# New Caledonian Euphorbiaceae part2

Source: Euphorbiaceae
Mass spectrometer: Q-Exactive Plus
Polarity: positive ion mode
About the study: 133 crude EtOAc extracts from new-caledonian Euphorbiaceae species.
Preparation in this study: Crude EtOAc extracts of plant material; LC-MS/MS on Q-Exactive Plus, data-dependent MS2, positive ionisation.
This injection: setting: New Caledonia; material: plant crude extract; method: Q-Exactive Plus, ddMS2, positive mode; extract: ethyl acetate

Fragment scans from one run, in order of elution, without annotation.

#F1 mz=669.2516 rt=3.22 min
INTENSE: 233.0780; 247.0936; 189.0519; 234.0853 | MODERATE: 444.1743; 205.0461; 441.1522; 429.1497 | FAINT: 190.0560; 443.1636; 248.0974; 427.1331; 217.0833; 413.1557

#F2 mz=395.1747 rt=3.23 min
INTENSE: 98.0966; 311.1165 | MODERATE: 182.1536 | FAINT: 312.1192; 99.1000

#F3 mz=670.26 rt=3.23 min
INTENSE: 233.0781; 247.0937; 189.0519; 234.0845 | MODERATE: 248.0965; 444.1749; 205.0469; 190.0554; 429.1515; 235.0893 | FAINT: 443.1658; 216.0755; 445.1789; 441.1501

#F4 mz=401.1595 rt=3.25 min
INTENSE: 153.0180; 315.0855; 167.0698; 330.1084; 217.0849 | MODERATE: 107.0490; 247.0964; 159.0794; 323.9072; 308.1037; 187.0754; 343.1153; 291.0995; 207.0644; 271.0978; 368.1232; 279.1000; 137.0593

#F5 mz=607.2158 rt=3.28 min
INTENSE: 410.1323 | MODERATE: 395.1093; 411.1360; 607.2136 | FAINT: 484.0839; 123.0443; 101.0919

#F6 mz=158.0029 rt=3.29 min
INTENSE: 106.9921; 125.0025; 97.0079; 128.9507 | MODERATE: 55.9350; 78.9975; 135.9452; 115.9641; 146.9611; 117.9595; 90.9480 | FAINT: 107.9505; 72.9376; 74.9380; 153.9557; 114.9716; 88.9688

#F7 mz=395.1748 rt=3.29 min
INTENSE: 98.0967; 311.1165 | MODERATE: 182.1538 | FAINT: 312.1184

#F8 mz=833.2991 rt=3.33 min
INTENSE: 175.0364 | MODERATE: 205.0470; 453.1513; 429.1513; 440.1421; 176.0395; 635.2108 | FAINT: 409.1254; 439.1358; 415.1332

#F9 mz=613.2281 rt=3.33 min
INTENSE: 137.0596; 181.0493; 167.0699; 191.0697 | MODERATE: 151.0390; 357.1332; 173.0592 | FAINT: 205.0862; 239.0707; 355.1181; 299.0921; 327.1203

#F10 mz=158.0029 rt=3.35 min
INTENSE: 106.9922; 125.0026; 97.0079 | MODERATE: 128.9508; 55.9351; 78.9975; 135.9453; 115.9642; 146.9613; 90.9481; 117.9596 | FAINT: 153.9557; 107.9506; 74.9381; 88.9689; 72.9377; 114.9716

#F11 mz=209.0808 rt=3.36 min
INTENSE: 209.0806; 163.0752; 191.0699 | MODERATE: 149.0596; 203.9379; 121.0649; 185.9278; 177.0545; 186.9271; 106.0415; 168.9155; 117.9595; 184.9692; 93.0337; 55.0184; 125.0598; 153.0909; 185.9652

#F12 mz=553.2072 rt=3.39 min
INTENSE: 123.0440; 139.0387 | MODERATE: 217.1219; 151.0387 | FAINT: 273.0753; 114.0913; 124.0473

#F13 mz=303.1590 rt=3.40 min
INTENSE: 303.1585; 151.0388; 159.0802 | MODERATE: 109.1011; 151.1115; 177.0909; 191.0700; 179.1060; 137.0958; 97.0649; 201.0902; 217.0851; 151.0748; 137.0595; 175.0754; 95.0857; 257.1531; 123.0439

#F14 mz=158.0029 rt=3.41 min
INTENSE: 106.9922; 125.0025; 97.0079 | MODERATE: 128.9507; 55.9351; 78.9975; 135.9452; 115.9642; 146.9612; 117.9596 | FAINT: 90.9481; 107.9506; 153.9558; 74.9380; 88.9688; 114.9716; 72.9376

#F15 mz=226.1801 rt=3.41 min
INTENSE: 180.1744; 83.0859; 81.0703; 95.0858; 163.1479; 97.1014; 107.0857; 121.1012; 69.0704; 226.1797 | MODERATE: 93.0702; 67.0548; 55.0548; 57.0705; 111.0805; 124.1120; 173.1323; 97.0650

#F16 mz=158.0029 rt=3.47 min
INTENSE: 125.0024; 106.9921 | MODERATE: 97.0078; 128.9506; 55.9350; 78.9974; 135.9452; 115.9641; 146.9610; 117.9595; 90.9479 | FAINT: 153.9557; 107.9505; 74.9380; 72.9376; 88.9687; 114.9716

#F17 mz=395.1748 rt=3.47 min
INTENSE: 98.0966; 311.1166 | MODERATE: 182.1538; 64.0365 | FAINT: 312.1204

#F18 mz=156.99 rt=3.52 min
INTENSE: 125.0025; 106.9921; 115.9641; 97.0078 | MODERATE: 74.9380; 78.9974; 133.9744; 92.9485; 126.9553 | FAINT: 53.9397; 61.0112; 72.9377; 116.0052

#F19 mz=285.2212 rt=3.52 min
INTENSE: 267.2102; 285.2201; 95.0856; 211.1482; 173.1325; 197.1321; 145.1009; 159.1165; 107.0856; 121.1011; 119.0857 | MODERATE: 171.1164; 157.1012; 131.0850; 81.0701; 133.1008; 199.1478; 161.1322

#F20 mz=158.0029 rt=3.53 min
INTENSE: 125.0024; 106.9921; 97.0078 | MODERATE: 128.9506; 55.9350; 78.9974; 135.9451; 115.9641; 146.9610; 117.9594; 90.9479 | FAINT: 107.9505; 74.9380; 153.9556; 88.9687; 72.9375

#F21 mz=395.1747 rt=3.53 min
INTENSE: 98.0966; 311.1162 | MODERATE: 182.1534

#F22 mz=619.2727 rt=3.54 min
INTENSE: 619.2716 | MODERATE: 435.1972; 169.0473; 291.1573 | FAINT: 589.2249; 351.1057; 267.0834; 211.1427; 121.8885

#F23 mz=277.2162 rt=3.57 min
INTENSE: 93.0702; 81.0704; 277.2158; 107.0858; 95.0858; 67.0549; 79.0547; 121.1014; 135.1167; 133.1012; 55.0550; 69.0705; 71.0861 | MODERATE: 119.0857; 109.1015; 149.1322; 147.1167; 105.0700

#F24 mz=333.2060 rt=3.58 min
INTENSE: 188.1557; 173.0960; 145.1010; 173.1318; 191.1070; 187.1484; 159.1168; 241.1950 | MODERATE: 203.1069; 135.1167; 133.1011; 171.1167; 185.0961; 147.1163; 119.0856; 107.0857; 131.0852; 109.1012

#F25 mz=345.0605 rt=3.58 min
INTENSE: 313.0338; 330.0365; 345.0599 | MODERATE: 314.0392; 315.0132; 285.0390; 331.0404; 329.0284 | FAINT: 301.0341; 312.0275

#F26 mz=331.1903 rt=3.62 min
INTENSE: 163.0751 | MODERATE: 177.0908; 135.0803; 125.0961; 109.1013; 163.1113; 181.1220; 313.1796; 164.0782 | FAINT: 189.0905; 137.0957; 107.0859; 295.1698; 121.1015; 203.1063; 149.0957; 229.0858

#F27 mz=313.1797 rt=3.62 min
INTENSE: 163.0751; 229.0858; 255.1376; 243.1012; 295.1692 | MODERATE: 313.1787; 135.0804; 215.1063; 229.1202; 177.0908; 203.1065; 189.0908; 163.1115; 227.1066; 201.0909; 69.0705; 95.0862; 161.0596

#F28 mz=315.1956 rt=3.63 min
INTENSE: 297.1844; 171.1165; 209.1323 | MODERATE: 211.1476; 251.1793; 185.1319; 269.1895; 279.1740; 195.1169; 95.0858; 227.1786; 107.0857; 197.1327; 157.1012; 211.1118; 183.1164; 298.1876; 153.0180

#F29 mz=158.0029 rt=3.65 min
INTENSE: 106.9921; 125.0025 | MODERATE: 97.0079; 128.9507; 55.9350; 78.9975; 115.9641; 135.9452; 146.9611; 117.9595 | FAINT: 74.9380; 107.9506; 90.9480; 153.9555; 88.9688; 72.9376; 114.9716

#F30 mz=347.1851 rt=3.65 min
INTENSE: 241.1583; 314.1869 | MODERATE: 199.1115; 214.1349; 242.1616; 299.1640 | FAINT: 185.0961; 227.1058; 163.0752; 213.1276; 315.1896
